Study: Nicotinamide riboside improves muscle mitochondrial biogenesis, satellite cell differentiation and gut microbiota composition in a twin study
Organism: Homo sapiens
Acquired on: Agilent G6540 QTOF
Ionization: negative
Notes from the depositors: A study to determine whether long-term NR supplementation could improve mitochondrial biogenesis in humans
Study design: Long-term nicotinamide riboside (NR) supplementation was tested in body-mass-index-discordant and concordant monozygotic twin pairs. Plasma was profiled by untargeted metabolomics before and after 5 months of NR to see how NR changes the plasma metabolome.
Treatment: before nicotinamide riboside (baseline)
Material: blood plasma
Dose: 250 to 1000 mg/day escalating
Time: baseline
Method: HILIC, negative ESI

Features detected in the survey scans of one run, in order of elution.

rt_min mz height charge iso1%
5.05 474.991 8.8e2 - -
5.05 693.008 8.0e2 - -
5.07 583.003 9.3e2 - -
5.09 391.002 1.1e3 - -
5.10 356.992 9.8e2 - -
5.13 242.988 9.1e2 - -
5.13 296.997 8.6e2 - -
5.14 334.993 1.1e3 - -
5.14 466.998 9.8e2 - -
5.14 532.999 9.0e2 - -
5.14 102.957 8.5e2 - -
5.14 386.992 8.3e2 - -
5.15 647.001 1.0e3 - -
5.15 633.004 9.1e2 - -
5.15 352.989 9.1e2 - -
5.15 584.993 9.0e2 - -
5.15 578.997 8.4e2 - -
5.15 260.994 8.4e2 - -
5.15 827.004 8.3e2 - -
5.16 268.988 1.1e3 - -
5.16 424.991 1.0e3 - -
5.16 240.991 8.1e2 - -
5.17 342.986 9.7e2 - -
5.17 945.006 8.1e2 - -
5.18 500.998 1.2e3 - -
5.18 414.998 1.1e3 - -
5.18 576.999 9.9e2 - -
5.18 487.003 9.8e2 - -
5.18 322.992 9.2e2 - -
5.18 534.998 8.3e2 - -
5.19 344.987 1.2e3 - -
5.19 350.994 1.2e3 - -
5.19 334.996 1.1e3 - -
5.19 570.998 9.7e2 - -
5.19 388.996 9.3e2 - -
5.19 678.998 8.2e2 - -
5.21 376.988 1.2e3 - -
5.21 316.948 1.0e3 - -
5.21 597.004 1.0e3 - -
5.21 552.998 9.9e2 - -
5.21 338.995 9.8e2 - -
5.21 655.003 8.8e2 - -
5.21 429.002 7.9e2 - -
5.22 452.998 1.1e3 - -
5.22 418.995 1.1e3 - -
5.22 536.997 1.1e3 - -
5.22 405.002 1.0e3 - -
5.22 461.001 1.0e3 - -
5.22 432.998 1.0e3 - -
5.22 518.997 9.4e2 1 48
5.22 426.992 9.4e2 - -
5.22 640.998 8.8e2 - -
5.22 420.997 8.4e2 - -
5.22 612.998 8.1e2 - -
5.23 468.998 9.6e2 - -
5.23 550.998 9.6e2 - -
5.23 751.000 7.9e2 - -
5.24 230.988 1.2e3 - -
5.24 314.988 1.1e3 - -
5.24 286.992 1.1e3 - -
5.24 450.995 1.1e3 - -
5.24 176.998 1.0e3 - -
5.24 386.988 1.0e3 - -
5.24 464.999 9.8e2 - -
5.24 352.994 8.7e2 - -
5.24 758.999 8.5e2 - -
5.24 737.005 8.4e2 - -
5.24 288.994 8.3e2 - -
5.25 522.996 1.1e3 - -
5.25 367.000 1.1e3 - -
5.25 434.996 1.1e3 - -
5.25 649.001 1.1e3 - -
5.25 454.999 1.0e3 - -
5.25 508.994 9.7e2 - -
5.25 621.002 9.6e2 - -
5.25 520.991 9.0e2 - -
5.25 677.009 8.4e2 - -
5.25 593.004 8.4e2 - -
5.25 296.997 8.4e2 - -
5.25 528.997 8.2e2 - -
5.25 526.998 7.9e2 - -
5.26 218.989 1.2e3 - -
5.26 380.989 1.1e3 - -
5.26 430.994 1.1e3 - -
5.26 324.989 1.1e3 - -
5.26 599.001 1.0e3 - -
5.26 744.963 1.0e3 - -
5.26 622.998 9.9e2 - -
5.26 580.994 9.3e2 - -
5.26 654.994 8.4e2 - -
5.26 484.999 8.4e2 - -
5.26 824.999 8.2e2 - -
5.27 555.000 9.5e2 - -
5.27 639.000 9.4e2 - -
5.27 524.999 9.3e2 - -
5.27 426.993 8.9e2 - -
5.27 574.998 8.6e2 - -
5.27 212.995 8.5e2 - -
5.28 240.991 1.2e3 - -
5.28 336.994 1.1e3 - -
5.28 343.046 1.1e3 - -
5.28 304.993 1.0e3 - -
5.28 590.993 1.0e3 - -
5.28 557.004 1.0e3 - -
5.28 483.004 9.8e2 - -
5.28 548.998 9.3e2 - -
5.28 448.989 8.9e2 - -
5.29 605.001 1.1e3 - -
5.29 470.997 1.1e3 - -
5.29 403.003 9.6e2 - -
5.29 602.998 8.8e2 - -
5.29 715.001 8.6e2 - -
5.29 589.001 8.5e2 - -
5.29 530.989 8.4e2 - -
5.30 300.994 1.2e3 - -
5.30 262.994 1.2e3 - -
5.30 518.993 1.2e3 - -
5.30 340.998 1.2e3 - -
5.30 348.993 1.1e3 - -
5.30 488.995 1.1e3 - -
5.30 558.999 1.1e3 - -
5.30 480.996 1.0e3 - -
5.30 462.992 9.5e2 - -
5.30 442.987 9.5e2 - -
5.30 582.999 8.9e2 - -
5.30 265.076 8.2e2 - -
5.31 406.992 1.2e3 - -
5.31 334.997 1.1e3 - -
5.31 584.998 1.1e3 - -
5.31 629.001 1.1e3 - -
5.31 511.000 1.1e3 - -
5.31 458.994 1.1e3 - -
5.31 587.005 9.8e2 - -
5.31 667.001 9.8e2 - -
5.31 127.001 9.0e2 - -
5.31 597.001 8.9e2 - -
5.31 452.923 8.2e2 - -
5.31 388.991 8.1e2 - -
5.32 373.004 1.3e3 - -
5.32 374.990 1.2e3 - -
5.32 320.997 1.2e3 - -
5.32 484.995 1.1e3 - -
5.32 192.990 9.7e2 - -
5.32 659.001 9.6e2 - -
5.32 286.996 9.5e2 - -
5.32 567.000 9.4e2 - -
5.32 560.994 9.1e2 - -
5.32 506.995 8.2e2 - -
5.33 540.998 1.2e3 - -
5.33 572.999 1.1e3 - -
5.33 680.993 1.0e3 - -
5.33 274.993 9.6e2 - -
5.33 619.006 9.3e2 - -
5.33 679.002 8.9e2 - -
5.33 594.986 8.8e2 - -
5.33 209.002 8.4e2 - -
5.33 705.003 8.2e2 - -
5.34 306.998 1.2e3 - -
5.34 386.993 1.2e3 - -
5.34 316.948 1.1e3 - -
5.34 530.998 9.6e2 - -
5.34 396.993 9.5e2 - -
5.34 656.998 9.2e2 - -
5.34 404.989 9.2e2 - -
5.34 284.996 8.3e2 - -
5.35 346.993 1.1e3 - -
5.35 502.997 1.1e3 - -
5.35 478.998 9.8e2 - -
5.35 384.935 8.7e2 - -
5.35 524.991 8.4e2 - -
5.35 729.001 8.3e2 - -
5.35 252.992 8.1e2 - -
5.36 302.987 1.2e3 - -
5.36 663.005 1.0e3 - -
5.36 606.995 1.0e3 - -
5.36 556.992 9.8e2 - -
5.36 382.998 9.8e2 - -
5.36 369.111 9.3e2 - -
5.36 162.048 8.6e2 - -
5.37 505.002 9.5e2 - -
5.37 694.988 9.0e2 - -
5.37 763.008 8.3e2 - -
5.37 444.990 8.3e2 - -
5.37 675.003 8.0e2 - -
5.37 827.004 7.9e2 - -
5.38 254.990 1.2e3 - -
5.38 168.990 1.1e3 - -
5.38 468.994 1.0e3 - -
5.38 476.995 8.4e2 - -
5.38 719.002 8.2e2 - -
5.38 618.999 8.0e2 - -
5.39 522.995 1.1e3 - -
5.39 416.997 1.1e3 - -
5.39 701.000 9.7e2 - -
5.39 373.003 9.6e2 - -
5.39 364.999 9.3e2 - -
5.39 650.997 9.2e2 - -
5.39 538.996 9.0e2 - -
5.39 550.990 8.9e2 - -
5.39 761.001 8.3e2 - -
